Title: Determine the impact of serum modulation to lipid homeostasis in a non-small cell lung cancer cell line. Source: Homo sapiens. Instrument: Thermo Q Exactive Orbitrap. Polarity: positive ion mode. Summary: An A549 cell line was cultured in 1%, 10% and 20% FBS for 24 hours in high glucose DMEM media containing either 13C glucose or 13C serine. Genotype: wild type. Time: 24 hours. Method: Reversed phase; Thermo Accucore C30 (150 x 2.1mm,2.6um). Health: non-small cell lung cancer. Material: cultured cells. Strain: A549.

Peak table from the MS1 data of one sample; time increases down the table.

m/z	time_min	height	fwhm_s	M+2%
338.253	1.79	1.8e5	24	-
484.347	1.79	1.5e5	21	26
554.176	1.79	1.3e5	26	-
675.507	1.80	1.4e5	18	-
528.373	1.80	1.3e5	21	-
594.160	1.81	1.2e5	14	-
283.069	1.82	1.1e5	24	-
223.063	1.83	2.3e5	25	-
341.108	1.83	1.7e5	26	-
225.042	1.83	1.1e5	22	-
271.169	1.83	1.1e5	29	-
674.504	1.84	4.6e5	15	-
355.069	1.84	1.2e5	29	-
454.336	1.85	1.2e5	31	-
732.546	1.86	3.4e5	17	-
730.530	1.86	1.1e5	17	-
299.061	1.89	1.6e5	26	-
389.111	1.91	1.3e5	28	-
267.171	1.92	1.4e5	31	-
396.295	1.94	2.4e5	26	-
790.587	1.94	2.4e5	20	-
848.629	1.94	1.4e5	23	-
602.446	1.95	1.2e5	22	-
243.182	2.03	1.8e5	10	-
395.156	2.03	1.6e5	17	-
303.113	2.08	1.1e5	12	-
645.272	2.09	2.4e5	22	-
217.104	2.11	2.2e5	22	-
210.133	2.11	1.3e5	13	-
220.118	2.12	3.2e5	24	-
234.161	2.12	2.5e5	21	-
397.146	2.13	9.6e5	24	-
209.072	2.13	4.4e5	21	-
271.114	2.13	2.2e5	24	-
206.129	2.13	2.3e5	21	-
242.099	2.13	1.4e5	16	-
411.093	2.13	1.4e5	28	-
267.031	2.13	1.3e5	18	-
278.159	2.14	2.3e5	27	-
283.152	2.14	1.8e5	10	-
